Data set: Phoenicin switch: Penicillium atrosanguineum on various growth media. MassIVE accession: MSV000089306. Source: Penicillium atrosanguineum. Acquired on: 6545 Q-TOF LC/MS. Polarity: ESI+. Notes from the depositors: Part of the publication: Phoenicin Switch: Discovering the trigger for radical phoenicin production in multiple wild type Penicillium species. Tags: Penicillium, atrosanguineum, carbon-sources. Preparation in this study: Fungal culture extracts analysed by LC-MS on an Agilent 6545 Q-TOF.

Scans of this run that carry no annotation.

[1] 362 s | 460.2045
mz,intensity
183.1151,63
199.1105,244
210.1022,373
213.1034,108
214.1088,51
227.1066,999
229.0623,48
234.1122,471
414.1650,85
418.1982,54
442.1559,60
442.2000,403
443.1757,226
458.0266,51

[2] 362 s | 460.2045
mz,intensity
126.0549,143
157.1021,50
171.1163,90
181.1001,60
183.1153,176
199.1125,281
210.1025,224
213.1018,129
227.1072,999
234.1120,359
249.1259,54
261.1656,54
271.1075,51
442.1982,122

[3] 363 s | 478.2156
mz,intensity
93.0696,38
137.0603,46
159.1166,40
171.1169,35
199.1120,351
201.1272,133
216.1015,51
217.1228,42
227.1066,700
234.1125,610
245.1173,999
442.2021,72
460.2119,267
478.2226,324

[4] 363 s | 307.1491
mz,intensity
175.0389,117
187.0388,42
189.0545,19
191.0342,15
201.0538,24
215.0696,10
261.1481,11
271.1328,111
289.1443,999
290.1471,17

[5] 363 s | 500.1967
mz,intensity
234.1117,15
256.0945,999
257.0982,26
298.1048,13
331.0861,15
337.1315,13
350.1602,10
359.0797,22
394.1284,25
456.2153,437
457.2144,23
500.2032,482

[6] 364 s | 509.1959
mz,intensity
191.0816,118
200.0944,78
255.1130,398
273.0867,59
283.1082,298
284.1148,55
285.1232,52
301.1188,68
423.1457,118
441.1565,408
455.1718,147
473.1833,999
474.1903,541
491.1928,88

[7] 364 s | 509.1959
mz,intensity
191.0816,169
200.0948,285
213.1027,156
255.1136,999
283.1078,118
284.1159,303
285.1240,48
301.1186,119
367.1187,82
397.1293,84
423.1461,380
441.1566,186
473.1817,47
474.1895,103

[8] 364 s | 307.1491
mz,intensity
175.0383,121
187.0395,35
189.0549,23
191.0334,16
201.0544,21
203.0690,12
215.0718,10
261.1486,14
271.1339,122
289.1439,999
290.1464,13

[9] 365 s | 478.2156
mz,intensity
137.0596,43
159.1168,34
171.1171,33
185.0950,30
199.1118,358
201.1275,117
216.1012,60
217.1223,48
227.1065,707
234.1124,480
245.1178,999
442.2015,56
460.2119,164
478.2227,305

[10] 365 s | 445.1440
mz,intensity
171.0904,22
189.0653,34
199.0865,482
203.0805,28
229.0609,610
229.0971,122
241.0594,82
257.0924,999
259.0722,27
355.1552,85
383.1507,361
399.1450,26
417.1553,33
427.1404,294

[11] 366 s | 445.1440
mz,intensity
169.0770,48
171.0911,105
183.0923,40
199.0865,606
211.0861,53
229.0612,132
229.0973,534
241.0604,136
257.0929,999
259.0702,43
355.1551,246
383.1499,123
427.1396,44
445.1501,70

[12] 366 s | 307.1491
mz,intensity
55.0541,12
175.0390,114
187.0384,41
189.0546,21
201.0553,13
261.1469,14
271.1331,113
289.1435,999

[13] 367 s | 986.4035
mz,intensity
191.0816,183
200.0941,353
213.1022,65
255.1128,999
283.1068,360
284.1140,251
301.1175,123
423.1441,300
441.1550,385
455.1693,128
473.1802,361
474.1895,364
491.1907,69
509.2012,70

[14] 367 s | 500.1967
mz,intensity
149.0461,11
223.1066,15
256.0941,999
257.0976,18
313.0747,13
331.0851,85
349.1652,12
359.0796,159
360.0783,11
377.0897,42
394.1234,18
456.2122,415
457.0795,12
500.2024,558

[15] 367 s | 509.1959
mz,intensity
191.0809,134
200.0945,82
255.1126,409
273.0866,58
283.1071,278
285.1224,58
301.1177,61
423.1447,135
441.1554,405
455.1702,127
473.1819,999
474.1893,498
491.1908,86
509.2030,920

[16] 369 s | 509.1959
mz,intensity
191.0812,115
200.0940,95
255.1130,431
273.0871,67
283.1070,256
284.1156,54
301.1185,56
423.1447,140
441.1558,352
455.1717,131
473.1819,999
474.1895,527
491.1918,62
509.2032,770

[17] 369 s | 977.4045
mz,intensity
256.0948,290
456.2150,563
457.2173,27
500.2048,999
501.2065,54

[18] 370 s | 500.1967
mz,intensity
223.1074,16
255.0873,13
256.0942,999
257.0979,33
298.1045,20
331.0858,38
349.1240,15
350.1368,12
359.0799,102
377.0937,30
394.1280,14
456.2133,572
457.2133,33
500.2038,501

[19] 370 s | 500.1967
mz,intensity
84.9587,245
93.0679,59
148.0352,49
149.0460,70
158.1126,56
159.0794,67
216.1003,48
241.0864,66
248.9738,65
256.0944,999
269.0850,90
287.0956,195
313.0749,400
359.0802,361

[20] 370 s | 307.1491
mz,intensity
175.0393,115
187.0390,40
189.0539,40
191.0354,15
201.0537,23
261.1483,24
271.1329,111
289.1435,999

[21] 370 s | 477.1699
mz,intensity
191.0810,103
197.1072,613
200.0941,98
213.1023,83
225.1020,337
234.1124,125
269.1279,122
287.1017,62
371.1494,114
397.1660,105
415.1761,543
459.1664,105
460.1736,358
477.1768,999

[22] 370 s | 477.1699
mz,intensity
156.0807,36
191.0810,126
197.1077,999
199.1148,36
200.0942,177
213.1020,190
225.1020,134
227.1134,39
234.1119,58
241.0961,68
269.1282,28
270.0995,141
287.1017,55
397.1646,31

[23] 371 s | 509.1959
mz,intensity
191.0805,107
200.0938,98
255.1124,396
283.1074,254
284.1164,69
285.1222,59
301.1185,89
423.1438,118
441.1554,367
455.1709,166
473.1818,999
474.1890,530
491.1932,97
509.2032,914

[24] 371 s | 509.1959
mz,intensity
120.0441,52
191.0812,183
200.0947,301
213.1020,144
255.1129,999
283.1085,105
284.1147,265
301.1178,99
367.1170,63
395.1493,55
397.1293,105
423.1445,342
441.1544,167
474.1884,94

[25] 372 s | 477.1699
mz,intensity
191.0813,137
197.1077,677
200.0945,109
213.1024,60
225.1019,340
269.1283,142
270.0997,60
330.1240,60
371.1488,106
397.1666,137
415.1766,539
459.1656,138
460.1741,399
477.1770,999

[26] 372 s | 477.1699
mz,intensity
156.0808,39
191.0815,144
197.1079,999
200.0945,180
213.1029,204
225.1028,115
227.1145,27
241.0970,61
269.1281,38
270.1000,107
287.1030,53
397.1651,27
415.1760,26
460.1732,31

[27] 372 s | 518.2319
mz,intensity
213.1026,311
228.0764,32
440.1724,999
441.1748,21
458.1824,17
500.2295,154
518.2391,90

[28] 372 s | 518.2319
mz,intensity
144.0810,17
168.0805,25
185.1082,999
186.1104,10
213.1028,703
228.0763,107
240.0767,29

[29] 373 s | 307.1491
mz,intensity
175.0386,136
187.0386,36
189.0552,24
201.0548,19
215.0702,12
271.1319,115
289.1436,999
290.1472,15

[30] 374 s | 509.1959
mz,intensity
191.0813,119
200.0946,153
255.1127,493
273.0868,114
283.1060,430
285.1211,133
301.1191,83
358.2153,65
423.1452,198
441.1544,400
455.1658,306
473.1799,999
474.1877,771
509.2020,759

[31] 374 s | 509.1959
mz,intensity
191.0804,276
200.0934,220
213.1019,244
255.1124,999
283.1106,83
284.1144,418
285.1221,104
301.1183,127
367.1186,78
397.1257,105
423.1427,236
441.1517,107
473.1787,95
474.1881,111

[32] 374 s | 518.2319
mz,intensity
213.1023,320
228.0754,36
440.1718,999
441.1745,19
458.1791,15
500.2286,147
518.2389,107

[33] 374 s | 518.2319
mz,intensity
185.1070,33
213.1026,999
214.1046,15
228.0761,103
440.1712,198

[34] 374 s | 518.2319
mz,intensity
144.0803,24
168.0806,32
185.1077,999
186.1107,13
213.1024,722
228.0761,108
240.0770,30

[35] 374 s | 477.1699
mz,intensity
191.0808,173
197.1066,664
200.0949,141
213.1023,124
225.1021,360
234.1116,85
269.1273,127
330.1212,87
371.1488,121
397.1646,170
415.1764,632
459.1660,135
460.1730,405
477.1765,999

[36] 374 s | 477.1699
mz,intensity
56.0493,36
156.0809,46
191.0806,174
197.1071,999
199.1139,76
200.0942,184
213.1016,237
225.1023,137
227.1096,60
234.1120,81
241.0964,72
270.0991,136
287.1031,75
397.1662,55

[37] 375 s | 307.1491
mz,intensity
55.0532,13
175.0388,110
187.0396,48
189.0543,21
201.0539,23
261.1490,11
271.1324,114
289.1436,999
290.1479,22

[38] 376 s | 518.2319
mz,intensity
185.1081,13
201.1021,14
213.1022,321
228.0752,42
440.1719,999
441.1692,20
458.1774,17
500.2277,144
518.2375,115

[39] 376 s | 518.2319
mz,intensity
144.0801,29
168.0802,36
185.1073,999
186.1080,15
201.1024,10
213.1021,765
214.1037,11
228.0759,124
240.0736,23

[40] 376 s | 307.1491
mz,intensity
175.0388,140
187.0391,40
189.0546,29
201.0545,28
261.1495,18
271.1331,104
289.1438,999
290.1458,13

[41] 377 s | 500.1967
mz,intensity
213.1031,36
228.0793,23
256.0948,400
331.0798,27
359.0807,93
377.0898,325
418.1170,246
440.1706,133
456.2147,999
457.2116,23

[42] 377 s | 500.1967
mz,intensity
173.1296,13
213.1029,43
223.1075,15
256.0948,999
257.0978,22
298.1046,18
313.0795,13
331.0848,82
349.1289,17
359.0798,177
360.0887,13
377.0892,63
456.2148,400
500.2026,272

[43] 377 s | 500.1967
mz,intensity
84.9590,983
159.0792,131
185.1083,569
200.0804,105
213.1019,564
228.0761,134
248.9678,214
256.0946,698
259.1018,106
269.0830,227
287.0955,468
313.0721,999
331.0840,129
359.0806,504

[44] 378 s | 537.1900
mz,intensity
174.0552,95
197.1080,83
213.1011,131
225.1016,91
234.0756,999
242.1280,431
286.1175,102
397.1663,88
457.1826,50
475.1976,961
476.2014,25
519.1860,87
520.1912,48
537.1981,135

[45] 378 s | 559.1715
mz,intensity
96.0059,42
256.0583,387
273.0834,84
274.0691,105
285.0836,44
326.1100,67
329.0728,77
330.0833,162
497.1803,551
498.1862,51
515.1890,347
529.1832,304
541.1683,172
559.1797,999

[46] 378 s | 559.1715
mz,intensity
171.0562,205
197.0408,199
200.0325,353
256.0580,999
273.0821,225
284.0785,199
287.0673,341
297.0805,260
299.0974,397
330.0820,818
414.1461,323
484.1862,320
497.1778,212
515.1876,220

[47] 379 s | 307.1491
mz,intensity
55.0532,17
175.0385,111
187.0392,49
189.0533,27
201.0535,23
203.0711,11
215.0713,10
261.1478,11
271.1320,127
289.1436,999
290.1450,17

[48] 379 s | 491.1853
mz,intensity
183.0918,28
185.1069,28
213.1019,155
241.0600,39
257.1281,282
261.0867,23
273.0865,28
285.1231,952
395.1465,21
427.1765,330
445.1878,24
455.1711,999
456.1750,43
473.1818,191

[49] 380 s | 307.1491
mz,intensity
55.0538,11
175.0393,113
187.0393,33
189.0549,27
191.0328,16
193.0496,13
201.0542,24
203.0707,14
271.1325,109
289.1438,999
290.1470,10

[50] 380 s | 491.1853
mz,intensity
213.1021,19
257.1262,13
285.1228,123
427.1747,20
455.1701,303
456.1717,16
473.1815,999
474.1817,29
491.1914,27

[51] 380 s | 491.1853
mz,intensity
183.0914,39
185.1087,34
189.0651,36
213.1017,187
225.0997,28
241.0595,43
257.1280,314
285.1233,999
427.1754,370
445.1871,26
455.1706,984
456.1687,19
473.1790,226
474.1832,19

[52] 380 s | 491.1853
mz,intensity
167.0609,117
183.0919,999
185.0709,106
185.1079,523
197.1081,279
199.0502,73
213.0654,46
213.1029,190
225.1020,423
241.0619,79
257.1285,854
284.1179,84
285.1205,85
427.1765,161

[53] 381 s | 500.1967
mz,intensity
256.0928,116
307.1530,6
352.2172,14
359.0791,17
377.0901,143
378.0879,13
418.0353,9
418.1121,57
419.4288,7
425.1031,14
456.2112,167
457.2055,8
482.1534,10
500.2030,999

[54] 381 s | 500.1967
mz,intensity
59.0485,92
84.9648,45
213.1030,61
227.1046,48
256.0938,999
269.0538,34
313.0738,53
331.0835,371
337.1256,49
359.0787,630
360.0819,33
377.0893,184
456.2110,475
500.2026,475

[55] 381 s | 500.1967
mz,intensity
84.9592,963
194.9967,118
204.1034,133
214.1032,116
217.0922,119
228.9783,154
234.9527,89
248.9702,299
256.0961,864
259.0968,124
269.0846,287
287.0932,451
313.0758,999
359.0799,942

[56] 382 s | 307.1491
mz,intensity
175.0390,120
187.0382,31
189.0551,25
201.0540,24
261.1480,10
271.1314,107
289.1436,999
290.1456,12

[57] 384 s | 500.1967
mz,intensity
256.0944,146
287.0439,5
359.0787,26
377.0906,65
394.1223,10
413.2170,6
418.1140,118
456.2121,198
457.2124,17
457.6634,6
462.1486,8
497.1263,6
500.2030,999

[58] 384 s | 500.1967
mz,intensity
223.1105,38
239.1031,13
256.0943,999
257.0975,16
293.1248,19
313.0765,24
331.0843,112
349.1220,23
349.1673,16
359.0787,103
359.1116,13
377.0927,39
456.2128,314
500.2029,330

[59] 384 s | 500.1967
mz,intensity
57.0683,80
69.0685,67
84.9590,262
91.0565,86
142.0789,111
159.1178,81
171.0844,86
248.9722,123
256.0941,999
287.0963,341
313.0717,224
315.0878,153
315.1085,69
359.0789,154

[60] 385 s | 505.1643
mz,intensity
173.0716,91
183.0916,781
199.0884,105
211.0859,230
227.0804,72
233.0918,999
256.0823,124
273.0859,134
383.1495,492
409.1314,102
443.1714,545
487.1592,243
488.1682,956
505.1702,654

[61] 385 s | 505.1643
mz,intensity
173.0707,209
183.0913,999
186.0792,46
197.0703,139
199.0863,395
211.0858,86
227.0807,83
233.0919,522
256.0836,237
273.0870,83
355.1544,70
383.1488,102
409.1256,45
488.1678,59

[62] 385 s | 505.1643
mz,intensity
130.0665,54
156.0807,223
158.0599,53
171.0916,383
173.0709,382
182.0836,62
183.0916,999
197.0702,294
199.0860,294
209.0714,50
210.0779,234
227.0807,53
256.0839,53
312.1129,69

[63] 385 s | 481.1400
mz,intensity
258.1517,18
265.0947,40
269.0537,26
281.0508,396
286.1271,39
293.0901,273
419.1479,378
437.1516,59
440.1847,74
463.1361,999
463.5606,29
464.1337,22
464.3646,25
473.1494,32

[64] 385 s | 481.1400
mz,intensity
107.0879,59
130.0636,74
211.0477,303
257.0756,189
269.0495,222
281.0520,678
282.0533,162
293.0887,542
349.1414,122
352.1056,57
361.1086,97
419.1469,999
437.1587,143
463.1380,368

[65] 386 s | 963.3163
mz,intensity
58.0651,27
183.0920,21
185.1073,23
213.1027,440
229.0613,172
241.0614,46
243.1127,94
271.1080,555
369.1706,66
397.1666,293
431.1703,31
441.1557,105
459.1670,999
460.1691,37

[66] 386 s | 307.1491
mz,intensity
55.0552,22
150.0269,17
151.0788,18
173.0566,14
175.0392,183
181.0632,17
187.0401,86
189.0557,34
201.0548,35
247.1329,12
261.1459,17
271.1320,105
289.1436,999
290.1452,38

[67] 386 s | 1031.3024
mz,intensity
183.0913,46
255.0740,999
256.0791,34
265.0697,56
278.0662,47
295.0683,177
325.0777,339
383.1498,42
405.1280,92
465.1517,515
483.1635,284
509.1411,503
510.1495,62
527.1532,743

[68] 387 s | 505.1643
mz,intensity
173.0712,227
183.0924,999
186.0786,49
197.0709,132
199.0868,340
211.0861,74
227.0816,83
233.0926,533
256.0847,292
273.0862,69
355.1552,63
383.1500,104
409.1294,49
488.1695,44

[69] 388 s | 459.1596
mz,intensity
58.0651,80
183.0916,44
185.1073,101
213.1026,745
229.0605,87
241.0602,106
243.1130,583
259.0712,49
271.1082,999
369.1707,264
397.1656,266
431.1714,34
441.1548,72
459.1656,238

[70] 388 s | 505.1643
mz,intensity
173.0711,203
183.0923,999
186.0787,39
197.0708,113
199.0866,314
211.0865,69
227.0811,78
233.0927,488
256.0844,293
273.0869,64
355.1549,55
383.1503,90
409.1287,50
488.1682,36

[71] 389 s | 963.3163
mz,intensity
58.0649,33
183.0915,19
185.1080,18
213.1023,455
229.0605,129
241.0608,40
243.1120,78
271.1080,501
369.1707,56
397.1663,255
431.1720,26
441.1557,91
459.1665,999
460.1676,36

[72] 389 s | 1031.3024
mz,intensity
208.0603,32
255.0739,999
265.0708,36
269.0532,31
278.0656,61
295.0690,220
325.0786,268
383.1455,95
405.1295,33
465.1535,541
483.1633,147
509.1409,612
510.1494,48
527.1527,493

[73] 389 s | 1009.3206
mz,intensity
183.0926,21
211.0862,22
233.0918,95
273.0842,15
383.1500,61
443.1705,288
444.1745,40
445.1430,12
469.1512,16
487.1600,112
488.1678,361
489.1660,21
505.1710,999
506.1737,35

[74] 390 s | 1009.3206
mz,intensity
173.0707,244
183.0919,903
197.0702,101
199.0862,363
211.0867,201
227.0791,60
233.0912,999
256.0842,311
273.0875,112
303.0963,58
383.1509,357
443.1697,103
488.1687,363
505.1734,72

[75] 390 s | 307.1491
mz,intensity
55.0530,13
97.1000,11
163.0390,11
173.0249,17
175.0390,124
187.0387,37
189.0546,27
191.0327,18
201.0541,26
215.0716,11
261.1482,33
271.1321,160
289.1437,999

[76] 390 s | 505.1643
mz,intensity
173.0701,61
183.0918,555
197.0704,80
199.0858,83
211.0861,220
233.0920,998
256.0837,136
273.0864,128
383.1502,479
409.1291,63
427.1386,50
443.1710,551
487.1608,168
488.1688,999

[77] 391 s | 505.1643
mz,intensity
173.0705,195
183.0920,999
186.0784,30
197.0702,115
199.0870,280
211.0857,81
227.0813,88
233.0923,476
256.0844,238
273.0865,83
355.1548,45
383.1501,73
409.1284,36
488.1685,36

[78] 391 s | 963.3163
mz,intensity
183.0912,35
213.1022,364
229.0594,169
233.0934,46
241.0618,41
243.1120,128
259.0710,37
271.1081,605
369.1704,58
397.1652,348
413.1602,37
441.1538,93
459.1662,999
460.1644,44

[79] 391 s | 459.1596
mz,intensity
58.0649,73
183.0911,39
185.1067,119
213.1019,853
229.0592,102
241.0612,139
243.1123,508
259.0697,48
271.1076,999
369.1700,246
397.1657,289
431.1709,42
441.1547,69
459.1654,239

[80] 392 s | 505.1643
mz,intensity
173.0705,206
183.0916,999
186.0780,42
197.0709,132
199.0862,311
211.0863,84
227.0815,74
233.0920,543
256.0837,224
273.0862,91
355.1550,67
383.1504,86
409.1287,58
488.1674,49

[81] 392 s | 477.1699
mz,intensity
197.0705,47
200.0948,26
213.1028,205
241.0613,13
369.1711,12
397.1660,37
413.1611,38
423.1457,24
441.1571,999
442.1636,272
459.1654,46

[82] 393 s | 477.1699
mz,intensity
172.0990,42
173.0713,30
185.1074,39
197.0711,265
200.0948,124
213.1029,999
241.0610,62
369.1709,117
395.1505,43
397.1656,61
413.1612,209
423.1450,56
441.1559,283
442.1613,33

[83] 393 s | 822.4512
mz,intensity
60.0440,474
74.0603,16
183.0917,37
184.0945,11
199.0843,17
233.0922,41
264.2685,14
270.2800,29
282.2784,154
300.2897,255
318.3006,999
319.3046,21

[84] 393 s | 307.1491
mz,intensity
149.0594,12
175.0394,121
187.0386,44
189.0552,29
191.0286,10
201.0542,24
271.1326,100
289.1444,999
289.6978,11
290.1468,13

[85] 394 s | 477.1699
mz,intensity
172.0991,53
173.0707,42
183.0914,46
197.0708,337
200.0942,125
213.1025,999
241.0601,76
369.1697,134
395.1499,51
397.1650,82
413.1600,247
423.1444,56
441.1554,296
442.1594,33

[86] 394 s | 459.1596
mz,intensity
173.0709,77
185.1068,73
197.0709,168
213.1018,999
229.0609,107
241.0619,122
243.1124,426
271.1068,762
369.1685,205
397.1652,201
413.1604,106
431.1725,63
441.1537,162
459.1648,162

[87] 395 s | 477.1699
mz,intensity
197.0708,46
200.0943,22
213.1024,190
241.0608,14
397.1642,33
413.1599,44
423.1437,22
441.1559,999
442.1630,260
459.1652,46
477.1761,26

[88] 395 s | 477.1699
mz,intensity
172.0994,40
173.0708,42
183.0918,24
185.1073,45
197.0704,308
200.0940,95
213.1022,999
241.0601,63
369.1704,118
395.1487,57
397.1657,92
413.1604,200
423.1436,63
441.1549,264

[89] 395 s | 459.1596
mz,intensity
58.0647,151
183.0919,63
185.1057,93
197.0705,131
197.1085,87
200.0935,115
213.1020,999
241.0616,147
243.1114,407
271.1068,777
369.1685,136
397.1649,187
413.1613,133
441.1538,103

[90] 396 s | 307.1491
mz,intensity
175.0397,134
187.0385,60
189.0553,44
201.0535,12
261.1442,11
271.1318,169
289.1437,999
290.1450,16
307.1533,12

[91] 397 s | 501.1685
mz,intensity
197.0671,64
197.1069,999
225.1023,353
241.1001,109
256.0911,57
359.0765,52
360.0822,97
369.1651,46
378.0947,60
397.1649,260
423.1451,111
457.1866,224
473.1800,50
501.1758,300
